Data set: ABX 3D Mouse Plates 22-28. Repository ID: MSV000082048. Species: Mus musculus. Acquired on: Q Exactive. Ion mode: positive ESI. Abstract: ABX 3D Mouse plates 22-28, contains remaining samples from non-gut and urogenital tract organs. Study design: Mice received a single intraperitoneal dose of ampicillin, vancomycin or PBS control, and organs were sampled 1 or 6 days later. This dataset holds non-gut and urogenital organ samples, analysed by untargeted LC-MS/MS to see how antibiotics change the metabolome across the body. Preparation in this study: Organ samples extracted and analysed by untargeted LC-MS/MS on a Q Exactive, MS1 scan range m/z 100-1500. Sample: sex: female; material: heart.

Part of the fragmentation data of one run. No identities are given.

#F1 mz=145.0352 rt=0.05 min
78.997  3
84.960  11
97.008  6
104.009  4
121.966  11
122.019  100
145.035  3

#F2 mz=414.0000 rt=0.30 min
163.978  74
181.979  32
199.990  19
236.941  6
254.951  6
288.983  90
306.994  100
413.999  9

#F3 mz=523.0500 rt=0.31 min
136.062  4
147.077  4
148.004  100
148.060  16
273.016  14
291.018  4
398.023  4

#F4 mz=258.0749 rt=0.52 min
70.946  6
97.997  6
104.107  94
125.000  11
128.002  61
128.011  8
140.068  25
146.013  100
155.997  24
164.023  85
174.008  28
182.034  13
192.018  7
200.059  36
210.044  14
218.070  84
228.055  41
234.952  8

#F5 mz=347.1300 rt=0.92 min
66.017  5
67.896  7
102.091  42
136.062  15
139.084  100
157.173  8
196.093  12
247.174  7
345.050  8
347.126  66

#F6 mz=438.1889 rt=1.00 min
74.032  5
86.097  13
104.107  28
184.073  100

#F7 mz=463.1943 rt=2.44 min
70.009  5
70.065  14
72.081  7
78.983  5
86.096  11
104.107  8
110.071  11
126.961  6
156.077  6
463.193  100

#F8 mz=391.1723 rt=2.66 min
70.065  10
86.096  10
120.081  8
303.113  11
303.905  5
391.175  100

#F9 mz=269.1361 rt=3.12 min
57.034  4
182.092  26
192.149  6
238.155  50
269.136  100

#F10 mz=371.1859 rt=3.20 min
60.922  42
72.039  54
107.049  68
108.930  50
178.016  100
199.113  54

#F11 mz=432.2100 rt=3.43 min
86.096  6
94.939  4
140.967  4
172.095  5
227.237  4
432.208  100

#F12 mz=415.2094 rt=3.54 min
70.065  33
85.069  6
235.226  8
340.131  8
403.784  8
415.212  100
